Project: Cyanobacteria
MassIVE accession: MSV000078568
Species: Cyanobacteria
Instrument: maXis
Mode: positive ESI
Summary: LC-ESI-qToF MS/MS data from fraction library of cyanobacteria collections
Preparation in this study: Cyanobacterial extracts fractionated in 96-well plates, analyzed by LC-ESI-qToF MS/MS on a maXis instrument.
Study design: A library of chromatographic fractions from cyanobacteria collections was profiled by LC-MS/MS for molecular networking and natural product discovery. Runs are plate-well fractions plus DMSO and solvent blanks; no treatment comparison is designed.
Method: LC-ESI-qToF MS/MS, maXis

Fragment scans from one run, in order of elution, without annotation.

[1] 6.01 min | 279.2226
<pre>
1. [121.101,30]
2. [143.093,28]
3. [153.091,35]
4. [176.082,38]
5. [195.079,32]
6. [277.020,38]
7. [277.132,56]
8. [277.173,100]
9. [277.209,41]
10. [277.245,31]
</pre>

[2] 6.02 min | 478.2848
<pre>
1. [135.999,80]
2. [142.953,93]
3. [164.040,83]
4. [167.036,78]
5. [242.928,83]
6. [276.077,98]
7. [340.139,92]
8. [390.227,82]
9. [399.074,100]
10. [448.189,82]
</pre>

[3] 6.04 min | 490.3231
<pre>
1. [490.271,100]
</pre>

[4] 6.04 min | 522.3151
<pre>
1. [210.022,67]
2. [243.054,81]
3. [305.227,66]
4. [369.142,66]
5. [401.697,67]
6. [480.209,97]
7. [491.733,67]
8. [500.999,76]
9. [520.249,100]
10. [520.288,66]
</pre>

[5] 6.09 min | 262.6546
<pre>
1. [133.102,48]
2. [145.066,65]
3. [189.160,50]
4. [212.098,52]
5. [238.112,60]
6. [246.051,64]
7. [246.098,83]
8. [248.138,48]
9. [254.120,100]
10. [261.132,53]
</pre>

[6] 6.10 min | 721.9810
<pre>
1. [230.093,4]
2. [468.294,7]
3. [487.260,100]
4. [487.762,59]
5. [487.824,5]
6. [488.260,53]
7. [488.761,38]
8. [489.259,29]
9. [489.763,8]
10. [506.238,4]
</pre>

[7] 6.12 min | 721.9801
<pre>
1. [437.260,8]
2. [468.285,10]
3. [469.295,11]
4. [487.261,100]
5. [487.764,53]
6. [488.260,89]
7. [488.765,56]
8. [489.259,12]
9. [489.764,11]
10. [490.265,14]
</pre>

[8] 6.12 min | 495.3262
<pre>
1. [492.269,100]
2. [493.271,59]
</pre>

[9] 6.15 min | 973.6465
<pre>
1. [490.270,100]
2. [491.273,35]
3. [492.267,37]
4. [493.270,8]
5. [494.280,4]
6. [506.264,32]
7. [507.267,13]
8. [508.261,15]
9. [509.265,5]
</pre>

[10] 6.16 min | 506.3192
<pre>
1. [150.087,19]
2. [164.105,29]
3. [180.021,27]
4. [192.103,19]
5. [503.258,19]
6. [504.246,100]
7. [504.751,19]
</pre>

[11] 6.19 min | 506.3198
<pre>
1. [330.236,27]
2. [440.202,23]
3. [448.309,33]
4. [490.269,44]
5. [503.227,26]
6. [503.752,33]
7. [504.252,100]
</pre>

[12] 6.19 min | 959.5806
<pre>
1. [490.234,100]
2. [491.236,26]
3. [492.232,28]
4. [493.234,7]
</pre>

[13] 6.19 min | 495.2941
<pre>
1. [492.232,100]
2. [493.234,70]
</pre>

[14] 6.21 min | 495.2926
<pre>
1. [492.233,100]
2. [493.235,67]
</pre>

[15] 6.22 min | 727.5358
<pre>
1. [239.091,24]
2. [436.235,34]
3. [437.289,24]
4. [487.224,100]
5. [487.729,81]
6. [488.224,53]
7. [488.720,53]
8. [489.722,24]
9. [490.232,24]
10. [495.215,38]
</pre>

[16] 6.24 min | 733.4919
<pre>
1. [289.176,100]
2. [290.182,40]
3. [291.184,20]
4. [307.191,66]
5. [308.196,28]
6. [405.220,31]
7. [487.729,21]
8. [488.230,22]
9. [488.730,30]
10. [490.232,22]
</pre>

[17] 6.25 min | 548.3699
<pre>
1. [233.006,71]
2. [239.257,75]
3. [255.801,70]
4. [263.125,70]
5. [291.191,100]
6. [295.166,71]
7. [355.109,70]
8. [454.189,66]
9. [457.993,70]
10. [488.782,72]
</pre>

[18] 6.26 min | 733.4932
<pre>
1. [243.113,9]
2. [267.097,10]
3. [289.178,100]
4. [290.183,13]
5. [307.190,24]
6. [405.226,14]
7. [407.229,11]
8. [479.987,9]
9. [715.393,10]
10. [730.429,17]
</pre>

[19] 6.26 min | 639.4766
<pre>
1. [245.078,100]
2. [301.155,90]
3. [305.258,83]
4. [363.133,88]
5. [381.156,86]
6. [388.173,83]
7. [441.894,83]
8. [447.176,85]
9. [463.340,93]
10. [637.330,90]
</pre>

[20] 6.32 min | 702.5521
<pre>
1. [191.133,65]
2. [212.951,57]
3. [227.100,61]
4. [301.104,68]
5. [482.668,62]
6. [502.748,64]
7. [503.788,64]
8. [506.256,88]
9. [508.246,79]
10. [699.404,100]
</pre>

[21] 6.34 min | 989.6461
<pre>
1. [506.265,100]
2. [507.267,26]
3. [508.262,29]
4. [509.265,8]
</pre>

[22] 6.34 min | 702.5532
<pre>
1. [174.139,33]
2. [345.186,43]
3. [475.330,33]
4. [486.251,40]
5. [492.321,34]
6. [506.264,100]
7. [507.262,37]
8. [508.275,47]
9. [513.310,31]
10. [519.297,32]
</pre>

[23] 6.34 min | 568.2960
<pre>
1. [189.025,14]
2. [294.167,17]
3. [308.186,17]
4. [326.195,15]
5. [486.252,100]
6. [487.258,25]
7. [522.229,35]
8. [523.229,13]
9. [565.233,29]
10. [566.253,17]
</pre>

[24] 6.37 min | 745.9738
<pre>
1. [452.252,7]
2. [486.253,12]
3. [503.256,100]
4. [503.755,67]
5. [504.254,86]
6. [504.756,40]
7. [505.255,28]
8. [505.758,8]
9. [506.250,7]
10. [522.224,7]
</pre>

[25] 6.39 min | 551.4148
<pre>
1. [165.133,39]
2. [186.110,49]
3. [308.201,63]
4. [326.201,100]
5. [404.263,42]
6. [425.205,44]
7. [437.210,38]
8. [474.315,38]
9. [488.228,44]
10. [549.221,45]
</pre>

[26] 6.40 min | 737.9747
<pre>
1. [486.253,16]
2. [495.259,100]
3. [495.760,79]
4. [496.256,84]
5. [496.759,50]
6. [497.258,38]
7. [497.763,11]
8. [503.257,19]
9. [503.762,14]
10. [504.260,22]
</pre>

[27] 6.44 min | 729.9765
<pre>
1. [487.259,96]
2. [487.763,100]
3. [488.261,62]
4. [488.760,50]
5. [489.262,38]
6. [495.258,87]
7. [495.760,66]
8. [496.258,85]
9. [496.758,38]
10. [497.760,34]
</pre>

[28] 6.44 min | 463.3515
<pre>
1. [135.082,13]
2. [147.080,11]
3. [153.045,10]
4. [188.079,13]
5. [199.053,44]
6. [199.107,11]
7. [212.086,14]
8. [230.093,70]
9. [347.230,10]
10. [436.259,100]
</pre>

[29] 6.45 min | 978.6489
<pre>
1. [490.271,76]
2. [491.274,49]
3. [492.268,61]
4. [493.272,22]
5. [494.272,5]
6. [506.266,100]
7. [507.269,53]
8. [508.264,98]
9. [509.267,32]
10. [510.273,6]
</pre>

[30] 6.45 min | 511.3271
<pre>
1. [164.108,10]
2. [192.102,9]
3. [508.264,100]
4. [508.330,5]
5. [509.266,61]
</pre>

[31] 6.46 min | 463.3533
<pre>
1. [161.132,24]
2. [199.051,52]
3. [212.082,32]
4. [219.097,29]
5. [230.095,39]
6. [377.200,34]
7. [405.741,24]
8. [423.672,24]
9. [428.255,26]
10. [436.260,100]
</pre>

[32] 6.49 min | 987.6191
<pre>
1. [504.249,100]
2. [505.252,25]
3. [506.251,32]
4. [507.253,8]
5. [508.260,5]
</pre>

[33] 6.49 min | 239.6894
<pre>
1. [135.038,55]
2. [140.107,49]
3. [141.091,54]
4. [143.071,56]
5. [165.105,50]
6. [182.087,55]
7. [204.118,95]
8. [218.131,100]
9. [225.145,81]
10. [226.150,58]
</pre>

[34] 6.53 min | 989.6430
<pre>
1. [504.248,36]
2. [505.251,9]
3. [506.263,100]
4. [507.266,27]
5. [508.262,30]
6. [509.264,7]
</pre>

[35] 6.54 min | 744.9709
<pre>
1. [452.252,29]
2. [453.262,20]
3. [484.283,23]
4. [502.244,19]
5. [503.255,100]
6. [503.760,37]
7. [504.253,48]
8. [504.756,25]
9. [505.247,37]
10. [522.228,25]
</pre>

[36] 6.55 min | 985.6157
<pre>
1. [504.248,48]
2. [505.249,14]
3. [506.263,100]
4. [507.266,24]
5. [508.261,16]
</pre>

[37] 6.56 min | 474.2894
<pre>
1. [181.012,38]
2. [188.072,34]
3. [244.173,34]
4. [270.033,38]
5. [309.672,40]
6. [329.196,83]
7. [414.217,100]
8. [416.212,42]
9. [434.264,66]
10. [439.254,43]
</pre>

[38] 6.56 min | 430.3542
<pre>
1. [104.026,8]
2. [175.162,10]
3. [194.135,7]
4. [223.167,14]
5. [224.196,13]
6. [398.280,100]
7. [399.281,36]
8. [400.282,28]
9. [401.289,8]
10. [428.280,12]
</pre>

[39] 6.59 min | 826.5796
<pre>
1. [197.049,74]
2. [228.148,56]
3. [339.208,55]
4. [401.248,78]
5. [421.161,55]
6. [492.282,55]
7. [506.259,100]
8. [550.303,60]
9. [707.430,88]
10. [807.491,59]
</pre>

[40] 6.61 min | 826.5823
<pre>
1. [223.129,36]
2. [297.194,40]
3. [313.269,40]
4. [327.246,42]
5. [389.135,42]
6. [585.323,37]
7. [707.418,100]
8. [708.456,54]
9. [764.481,53]
10. [826.592,44]
</pre>

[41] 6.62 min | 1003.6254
<pre>
1. [504.249,17]
2. [505.251,6]
3. [506.263,100]
4. [507.270,38]
5. [508.263,33]
6. [509.265,9]
7. [520.243,52]
8. [521.243,10]
9. [522.240,14]
</pre>

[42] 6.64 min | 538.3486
<pre>
1. [162.089,12]
2. [436.260,86]
3. [437.262,37]
4. [438.258,42]
5. [464.240,13]
6. [477.259,12]
7. [497.359,10]
8. [502.318,20]
9. [503.332,17]
10. [536.216,100]
</pre>

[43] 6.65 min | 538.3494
<pre>
1. [224.130,11]
2. [400.282,11]
3. [428.276,13]
4. [436.259,100]
5. [437.263,27]
6. [438.256,57]
7. [464.252,16]
8. [476.254,10]
9. [502.315,25]
10. [536.221,40]
</pre>

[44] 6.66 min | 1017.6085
<pre>
1. [520.246,100]
2. [521.249,30]
3. [522.244,36]
4. [523.245,8]
</pre>

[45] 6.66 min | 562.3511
<pre>
1. [202.048,52]
2. [398.257,46]
3. [399.259,43]
4. [400.188,67]
5. [416.702,46]
6. [432.348,49]
7. [493.266,57]
8. [502.267,100]
9. [505.276,65]
10. [520.256,75]
</pre>

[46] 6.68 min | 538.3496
<pre>
1. [434.251,6]
2. [436.260,100]
3. [437.263,34]
4. [438.257,32]
5. [439.260,6]
6. [464.254,6]
7. [476.258,14]
8. [502.313,14]
9. [503.314,6]
10. [536.220,18]
</pre>

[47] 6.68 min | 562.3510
<pre>
1. [109.063,72]
2. [155.092,65]
3. [362.112,79]
4. [403.244,73]
5. [466.289,100]
6. [467.295,72]
7. [484.280,68]
8. [493.278,75]
9. [502.273,89]
10. [541.794,68]
</pre>

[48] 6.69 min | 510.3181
<pre>
1. [164.110,10]
2. [166.089,7]
3. [210.115,6]
4. [270.320,6]
5. [436.245,5]
6. [507.275,73]
7. [508.265,100]
8. [508.337,7]
</pre>

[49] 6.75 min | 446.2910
<pre>
1. [143.089,12]
2. [396.209,13]
3. [399.416,15]
4. [404.223,15]
5. [412.232,12]
6. [426.708,14]
7. [436.161,13]
8. [443.335,12]
9. [444.228,100]
10. [444.348,12]
</pre>

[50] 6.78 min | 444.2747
<pre>
1. [137.130,39]
2. [156.023,46]
3. [189.158,47]
4. [202.067,40]
5. [247.205,48]
6. [370.352,47]
7. [409.229,75]
8. [410.228,100]
9. [411.223,54]
10. [441.761,41]
</pre>

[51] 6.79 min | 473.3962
<pre>
1. [159.040,29]
2. [187.026,44]
3. [201.050,100]
4. [232.089,42]
5. [438.256,45]
6. [439.228,41]
7. [439.269,58]
8. [470.284,66]
9. [471.281,62]
10. [471.310,48]
</pre>

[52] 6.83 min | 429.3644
<pre>
1. [140.051,64]
2. [152.110,61]
3. [226.952,100]
4. [258.980,66]
5. [315.010,64]
6. [335.796,77]
7. [341.101,64]
8. [359.196,83]
9. [422.738,86]
10. [426.276,77]
</pre>

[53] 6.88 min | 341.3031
<pre>
1. [105.076,80]
2. [133.063,96]
3. [202.899,75]
4. [207.105,76]
5. [240.027,80]
6. [262.119,85]
7. [271.113,100]
8. [291.237,84]
9. [295.091,73]
10. [300.165,95]
</pre>

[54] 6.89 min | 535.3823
<pre>
1. [258.097,50]
2. [270.313,43]
3. [271.155,43]
4. [288.924,54]
5. [372.111,48]
6. [378.313,49]
7. [401.299,48]
8. [424.212,44]
9. [436.257,100]
10. [437.250,60]
</pre>

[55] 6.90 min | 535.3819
<pre>
1. [45.990,22]
2. [110.033,26]
3. [177.927,26]
4. [213.075,26]
5. [214.090,23]
6. [266.058,23]
7. [433.986,22]
8. [436.259,100]
9. [533.280,30]
10. [533.386,22]
</pre>

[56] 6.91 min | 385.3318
<pre>
1. [148.054,7]
2. [161.094,8]
3. [171.955,7]
4. [181.046,7]
5. [316.666,8]
6. [319.039,8]
7. [328.658,8]
8. [374.233,7]
9. [382.271,44]
10. [383.272,100]
</pre>

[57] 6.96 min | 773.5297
<pre>
1. [152.064,29]
2. [268.221,29]
3. [382.268,45]
4. [425.238,28]
5. [621.799,34]
6. [646.345,100]
7. [647.356,37]
8. [769.971,32]
9. [771.405,34]
10. [771.492,44]
</pre>

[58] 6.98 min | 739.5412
<pre>
1. [184.081,5]
2. [234.113,4]
3. [343.743,5]
4. [370.206,4]
5. [382.272,100]
6. [383.275,23]
7. [612.366,20]
8. [613.362,4]
</pre>

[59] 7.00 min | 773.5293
<pre>
1. [348.287,28]
2. [383.226,8]
3. [450.231,11]
4. [549.294,9]
5. [646.346,100]
6. [647.349,39]
7. [648.355,11]
8. [693.106,7]
9. [720.660,7]
10. [771.419,9]
</pre>

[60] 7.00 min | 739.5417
<pre>
1. [158.960,23]
2. [274.148,25]
3. [382.269,55]
4. [382.327,24]
5. [434.439,30]
6. [612.361,100]
7. [613.365,50]
8. [625.386,23]
9. [730.410,26]
10. [737.461,23]
</pre>

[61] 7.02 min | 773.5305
<pre>
1. [274.140,6]
2. [301.173,5]
3. [348.286,19]
4. [383.229,8]
5. [401.241,5]
6. [450.234,7]
7. [549.288,9]
8. [646.345,100]
9. [647.350,35]
10. [648.349,13]
</pre>

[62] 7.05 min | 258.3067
<pre>
1. [95.084,50]
2. [115.077,49]
3. [141.049,50]
4. [150.088,55]
5. [178.980,48]
6. [189.166,100]
7. [207.180,54]
8. [219.096,78]
9. [256.263,79]
10. [256.299,55]
</pre>

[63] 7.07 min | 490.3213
<pre>
1. [288.924,43]
2. [454.253,62]
3. [454.298,43]
4. [455.257,81]
5. [466.242,43]
6. [487.280,75]
7. [487.360,68]
8. [488.225,87]
9. [488.255,100]
10. [488.346,45]
</pre>

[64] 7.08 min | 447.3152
<pre>
1. [128.950,79]
2. [169.048,93]
3. [211.073,82]
4. [264.110,86]
5. [272.954,75]
6. [287.156,81]
7. [379.150,89]
8. [400.192,100]
9. [414.254,98]
10. [415.722,91]
</pre>

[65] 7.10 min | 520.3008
<pre>
1. [486.275,5]
2. [517.373,5]
3. [518.299,100]
</pre>

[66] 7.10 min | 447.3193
<pre>
1. [121.055,74]
2. [169.009,73]
3. [169.040,79]
4. [194.099,84]
5. [207.185,77]
6. [268.097,76]
7. [292.124,73]
8. [337.278,100]
9. [401.215,77]
10. [445.295,85]
</pre>

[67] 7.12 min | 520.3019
<pre>
1. [518.299,100]
2. [520.298,41]
</pre>

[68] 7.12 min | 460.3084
<pre>
1. [123.117,53]
2. [201.031,52]
3. [218.060,54]
4. [293.167,56]
5. [315.153,65]
6. [327.138,51]
7. [330.147,53]
8. [408.705,54]
9. [426.224,100]
10. [433.262,52]
</pre>

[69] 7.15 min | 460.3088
<pre>
1. [160.020,52]
2. [303.981,65]
3. [339.160,48]
4. [384.896,68]
5. [395.307,53]
6. [421.745,48]
7. [426.219,100]
8. [427.237,48]
9. [431.689,48]
10. [458.254,65]
</pre>

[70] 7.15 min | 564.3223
<pre>
1. [247.164,48]
2. [288.927,51]
3. [294.943,46]
4. [349.247,78]
5. [373.088,51]
6. [484.665,48]
7. [506.309,68]
8. [557.276,49]
9. [562.285,100]
10. [562.391,51]
</pre>

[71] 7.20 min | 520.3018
<pre>
1. [136.083,11]
2. [197.139,10]
3. [201.166,11]
4. [247.166,30]
5. [353.360,10]
6. [478.276,11]
7. [492.277,14]
8. [504.324,10]
9. [506.543,10]
10. [518.266,100]
</pre>

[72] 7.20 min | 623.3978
<pre>
1. [127.075,33]
2. [178.120,33]
3. [207.100,32]
4. [280.172,40]
5. [283.211,33]
6. [298.179,32]
7. [299.187,34]
8. [364.136,56]
9. [431.180,100]
10. [605.316,33]
</pre>

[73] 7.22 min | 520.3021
<pre>
1. [201.163,17]
2. [254.244,17]
3. [286.133,18]
4. [294.101,16]
5. [347.186,18]
6. [362.237,17]
7. [390.188,18]
8. [439.151,21]
9. [498.999,19]
10. [518.268,100]
</pre>

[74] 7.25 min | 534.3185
<pre>
1. [261.182,11]
2. [330.911,11]
3. [437.406,8]
4. [462.863,8]
5. [463.668,8]
6. [472.258,11]
7. [496.327,8]
8. [531.315,12]
9. [531.386,14]
10. [532.282,100]
</pre>

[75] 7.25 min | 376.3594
<pre>
1. [124.047,83]
2. [166.165,98]
3. [212.072,92]
4. [273.202,77]
5. [332.901,79]
6. [333.177,87]
7. [337.181,77]
8. [347.227,100]
9. [348.207,83]
10. [374.358,88]
</pre>

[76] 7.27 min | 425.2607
<pre>
1. [147.087,23]
2. [158.967,23]
3. [286.177,23]
4. [288.923,46]
5. [317.095,23]
6. [365.192,34]
7. [366.191,29]
8. [381.305,23]
9. [394.233,23]
10. [425.263,100]
</pre>

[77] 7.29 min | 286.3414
<pre>
1. [138.967,20]
2. [155.141,17]
3. [163.058,17]
4. [194.135,16]
5. [220.935,21]
6. [224.117,17]
7. [259.727,18]
8. [267.214,21]
9. [268.302,24]
10. [284.329,100]
</pre>

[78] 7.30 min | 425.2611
<pre>
1. [108.967,84]
2. [207.059,93]
3. [215.961,100]
4. [295.204,87]
5. [300.117,79]
6. [311.303,100]
7. [362.898,84]
8. [365.196,77]
9. [409.303,84]
10. [423.221,79]
</pre>

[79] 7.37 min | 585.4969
<pre>
1. [109.100,68]
2. [155.099,73]
3. [171.103,70]
4. [177.137,71]
5. [408.699,74]
6. [429.660,70]
7. [448.152,68]
8. [471.350,65]
9. [537.254,70]
10. [583.364,100]
</pre>

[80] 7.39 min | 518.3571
<pre>
1. [214.076,100]
2. [257.107,87]
3. [309.095,72]
4. [331.656,75]
5. [344.258,72]
6. [384.262,75]
7. [439.717,74]
8. [441.300,91]
9. [463.524,72]
10. [502.805,91]
</pre>

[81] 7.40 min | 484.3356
<pre>
1. [164.109,29]
2. [174.093,29]
3. [192.103,39]
4. [210.111,54]
5. [228.077,40]
6. [246.091,54]
7. [416.278,29]
8. [452.256,100]
9. [453.259,67]
10. [482.296,27]
</pre>

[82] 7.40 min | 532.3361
<pre>
1. [123.117,62]
2. [137.995,39]
3. [165.094,36]
4. [205.014,53]
5. [209.077,40]
6. [398.910,38]
7. [471.808,40]
8. [472.270,100]
9. [482.965,38]
10. [530.262,48]
</pre>

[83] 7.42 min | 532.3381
<pre>
1. [156.114,91]
2. [222.905,76]
3. [308.703,76]
4. [370.259,78]
5. [402.168,83]
6. [486.799,86]
7. [491.005,100]
8. [492.775,100]
9. [512.368,98]
10. [530.326,78]
</pre>

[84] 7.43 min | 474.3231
<pre>
1. [163.915,39]
2. [214.076,43]
3. [241.141,39]
4. [294.206,44]
5. [301.165,41]
6. [310.934,44]
7. [360.895,37]
8. [369.314,44]
9. [403.946,37]
10. [472.255,100]
</pre>

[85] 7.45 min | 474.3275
<pre>
1. [173.097,38]
2. [205.085,35]
3. [263.147,38]
4. [293.210,50]
5. [429.077,35]
6. [432.192,35]
7. [435.354,35]
8. [440.242,48]
9. [459.300,37]
10. [472.267,100]
</pre>

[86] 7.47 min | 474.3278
<pre>
1. [164.063,58]
2. [199.063,46]
3. [234.010,59]
4. [308.060,54]
5. [315.675,51]
6. [319.153,57]
7. [370.830,64]
8. [462.231,56]
9. [471.999,61]
10. [472.262,100]
</pre>

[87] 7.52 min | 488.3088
<pre>
1. [164.108,66]
2. [171.038,55]
3. [366.908,55]
4. [407.867,56]
5. [418.257,64]
6. [454.255,57]
7. [455.262,69]
8. [467.228,59]
9. [485.294,70]
10. [486.278,100]
</pre>

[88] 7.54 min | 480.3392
<pre>
1. [177.132,11]
2. [208.930,11]
3. [228.079,12]
4. [279.772,11]
5. [448.252,11]
6. [450.245,11]
7. [452.258,19]
8. [462.000,11]
9. [471.506,11]
10. [478.238,100]
</pre>

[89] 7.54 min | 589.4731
<pre>
1. [95.087,42]
2. [226.959,56]
3. [279.189,81]
4. [286.317,60]
5. [315.198,41]
6. [333.213,77]
7. [450.507,42]
8. [472.141,46]
9. [510.815,54]
10. [587.392,100]
</pre>

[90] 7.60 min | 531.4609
<pre>
1. [149.087,20]
2. [192.133,20]
3. [217.188,23]
4. [239.176,27]
5. [275.201,100]
6. [276.201,28]
7. [379.389,21]
8. [436.264,21]
9. [501.316,23]
10. [517.402,22]
</pre>

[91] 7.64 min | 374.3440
<pre>
1. [118.076,91]
2. [220.943,100]
3. [239.191,82]
4. [293.203,86]
5. [304.121,100]
6. [305.205,93]
7. [307.944,86]
8. [335.147,96]
9. [372.034,84]
10. [372.165,82]
</pre>

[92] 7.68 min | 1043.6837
<pre>
1. [532.281,100]
2. [533.283,38]
3. [534.278,43]
4. [535.283,16]
</pre>

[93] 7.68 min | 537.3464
<pre>
1. [533.286,4]
2. [534.279,100]
3. [535.281,55]
</pre>

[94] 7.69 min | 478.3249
<pre>
1. [177.105,7]
2. [204.058,7]
3. [235.125,6]
4. [243.138,6]
5. [276.126,6]
6. [313.882,6]
7. [442.292,6]
8. [474.835,7]
9. [475.277,49]
10. [476.273,100]
</pre>

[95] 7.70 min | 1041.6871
<pre>
1. [532.280,100]
2. [533.284,46]
3. [534.275,31]
4. [535.278,14]
</pre>

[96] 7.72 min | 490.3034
<pre>
1. [91.058,73]
2. [123.115,51]
3. [146.060,56]
4. [236.109,55]
5. [270.320,48]
6. [288.925,100]
7. [365.145,51]
8. [383.166,53]
9. [487.298,65]
10. [488.275,55]
</pre>

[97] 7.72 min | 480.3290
<pre>
1. [214.915,4]
2. [228.084,4]
3. [229.152,5]
4. [325.196,4]
5. [421.246,5]
6. [474.872,5]
7. [476.265,7]
8. [477.274,100]
9. [478.233,7]
10. [478.278,34]
</pre>

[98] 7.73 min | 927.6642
<pre>
1. [474.276,100]
2. [475.278,31]
3. [476.274,41]
4. [477.276,11]
</pre>

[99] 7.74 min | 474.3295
<pre>
1. [474.277,100]
</pre>

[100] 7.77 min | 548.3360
<pre>
1. [195.148,37]
2. [275.203,62]
3. [293.210,41]
4. [294.211,49]
5. [460.262,39]
6. [479.193,42]
7. [480.283,100]
8. [542.158,39]
9. [545.367,85]
10. [546.371,65]
</pre>
